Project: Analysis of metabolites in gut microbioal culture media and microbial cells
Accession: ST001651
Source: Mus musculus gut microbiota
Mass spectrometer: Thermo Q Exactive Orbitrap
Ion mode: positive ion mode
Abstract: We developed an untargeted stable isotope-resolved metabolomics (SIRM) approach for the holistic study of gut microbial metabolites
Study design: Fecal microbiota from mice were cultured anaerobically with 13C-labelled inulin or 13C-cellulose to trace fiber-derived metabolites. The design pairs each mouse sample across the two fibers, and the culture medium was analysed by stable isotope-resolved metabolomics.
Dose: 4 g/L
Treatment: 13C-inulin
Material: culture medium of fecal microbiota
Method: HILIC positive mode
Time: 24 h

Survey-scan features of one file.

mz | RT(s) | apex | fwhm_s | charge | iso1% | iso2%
60.0452 | 585 | 1.2e6 | 13 | - | - | -
284.1362 | 585 | 9.9e5 | 16 | - | - | -
102.0637 | 587 | 4.9e6 | 7 | - | - | -
148.1330 | 587 | 3.4e6 | 6 | - | - | -
265.1120 | 587 | 2.8e6 | 20 | - | - | -
271.1282 | 587 | 1.6e6 | 13 | - | - | -
119.0921 | 587 | 1.2e6 | 17 | - | - | -
232.0213 | 587 | 9.4e5 | 11 | - | - | -
278.1251 | 588 | 6.8e6 | 19 | - | - | -
283.1418 | 588 | 4.2e6 | 19 | 1 | 21 | -
262.1021 | 588 | 2.4e6 | 23 | - | - | -
263.1053 | 588 | 2.3e6 | 20 | - | - | -
403.2296 | 588 | 1.4e6 | 20 | - | - | -
266.1154 | 588 | 1.0e6 | 21 | - | - | -
277.1217 | 588 | 9.2e5 | 16 | - | - | -
264.1087 | 589 | 3.5e6 | 19 | - | - | -
261.0987 | 589 | 1.9e6 | 17 | - | - | -
76.0400 | 589 | 1.0e6 | 10 | - | - | -
150.0759 | 591 | 8.9e5 | 17 | - | - | -
523.7523 | 592 | 2.1e6 | 11 | 2 | 65 | -
307.1499 | 592 | 1.1e6 | 16 | 2 | 26 | -
168.0960 | 592 | 8.1e5 | 16 | - | - | -
219.0972 | 595 | 3.5e6 | 11 | 1 | 13 | -
223.1106 | 595 | 1.9e6 | 13 | - | - | -
262.1392 | 595 | 1.8e6 | 13 | 1 | 15 | -
221.1039 | 595 | 1.6e6 | 13 | - | - | -
225.1173 | 595 | 1.2e6 | 13 | 1 | 17 | -
224.1139 | 597 | 2.3e6 | 13 | - | - | -
242.1857 | 597 | 1.6e6 | 43 | - | - | -
222.1073 | 597 | 1.5e6 | 13 | - | - | -
256.6445 | 597 | 8.7e5 | 13 | - | - | -
624.2286 | 597 | 8.3e5 | 13 | - | - | -
261.1375 | 598 | 2.0e6 | 16 | - | - | -
118.0613 | 599 | 5.9e6 | 11 | - | - | -
134.0811 | 599 | 4.5e6 | 13 | 1 | 7 | -
320.1456 | 599 | 4.5e6 | 17 | - | - | -
303.1389 | 599 | 3.1e6 | 13 | - | - | -
301.1515 | 599 | 2.2e6 | 14 | - | - | -
139.0978 | 599 | 1.4e6 | 11 | - | - | -
243.1084 | 599 | 9.0e5 | 13 | - | - | -
132.1019 | 601 | 5.4e6 | 17 | - | - | -
495.1864 | 601 | 1.8e6 | 11 | 1 | 19 | -
292.1133 | 601 | 1.4e6 | 17 | 1 | 12 | -
172.0714 | 601 | 1.3e6 | 13 | - | - | -
394.1269 | 601 | 1.0e6 | 14 | - | - | -
373.1710 | 601 | 1.0e6 | 24 | 1 | 18 | -
130.0498 | 602 | 4.4e6 | 36 | - | - | -
146.1359 | 604 | 3.7e6 | 13 | - | - | -
90.0554 | 604 | 3.3e6 | 19 | - | - | -
193.0163 | 604 | 1.2e6 | 19 | - | - | -
147.1400 | 604 | 1.0e6 | 16 | - | - | -
162.1590 | 605 | 5.5e6 | 16 | - | - | -
137.1072 | 605 | 5.1e6 | 14 | 1 | 7 | -
144.1292 | 605 | 2.7e6 | 14 | - | - | -
167.1758 | 605 | 2.4e6 | 16 | - | - | -
142.1226 | 605 | 1.9e6 | 14 | 1 | 18 | -
312.1585 | 605 | 1.8e6 | 11 | - | - | -
332.0564 | 605 | 1.8e6 | 13 | - | - | -
145.1329 | 605 | 8.5e5 | 14 | - | - | -
331.0530 | 605 | 8.5e5 | 11 | - | - | -
149.1072 | 607 | 1.7e6 | 17 | - | - | -
235.0920 | 607 | 1.7e6 | 17 | 1 | 11 | -
72.0815 | 608 | 3.3e6 | 21 | - | - | -
301.0507 | 608 | 9.6e5 | 14 | - | - | -
269.0254 | 609 | 2.5e6 | 16 | - | - | -
220.0270 | 609 | 1.6e6 | 11 | - | - | -
103.0303 | 609 | 1.2e6 | 29 | - | - | -
373.1820 | 611 | 5.4e6 | 17 | 1 | 22 | 5
237.0537 | 611 | 4.4e6 | 10 | 1 | 9 | -
146.1650 | 611 | 3.4e6 | 34 | - | - | -
148.1717 | 611 | 1.7e6 | 30 | - | - | -
231.0972 | 611 | 1.4e6 | 13 | - | - | -
232.1395 | 611 | 1.4e6 | 26 | - | - | -
202.0164 | 611 | 1.1e6 | 10 | - | - | -
319.1240 | 611 | 9.9e5 | 11 | - | - | -
148.0715 | 611 | 9.7e5 | 16 | - | - | -
115.0867 | 611 | 8.5e5 | 10 | - | - | -
151.0752 | 611 | 8.3e5 | 17 | - | - | -
72.0814 | 612 | 5.0e6 | 14 | 1 | 7 | -
318.1288 | 612 | 2.7e6 | 11 | - | - | -
74.0230 | 612 | 2.4e6 | 10 | - | - | -
89.1078 | 612 | 1.8e6 | 29 | - | - | -
113.0711 | 612 | 1.8e6 | 11 | - | - | -
104.0337 | 612 | 1.5e6 | 27 | - | - | -
272.1710 | 612 | 1.5e6 | 34 | - | - | -
137.0370 | 612 | 1.5e6 | 9 | - | - | -
179.1128 | 612 | 1.4e6 | 9 | - | - | -
181.1194 | 612 | 1.2e6 | 10 | - | - | -
182.1228 | 612 | 1.2e6 | 9 | - | - | -
136.0335 | 612 | 1.1e6 | 7 | - | - | -
211.1291 | 612 | 1.1e6 | 29 | - | - | -
259.0915 | 612 | 1.1e6 | 11 | - | - | -
106.0865 | 612 | 1.1e6 | 14 | - | - | -
333.0057 | 612 | 9.1e5 | 10 | - | - | -
164.0924 | 612 | 8.7e5 | 17 | - | - | -
343.1715 | 614 | 8.2e6 | 10 | 1 | 12 | -
258.0564 | 614 | 5.8e6 | 9 | 1 | 19 | 9
257.0530 | 614 | 4.3e6 | 9 | - | - | -
134.0269 | 614 | 3.6e6 | 9 | - | - | -
244.1649 | 614 | 3.0e6 | 19 | 1 | 13 | -
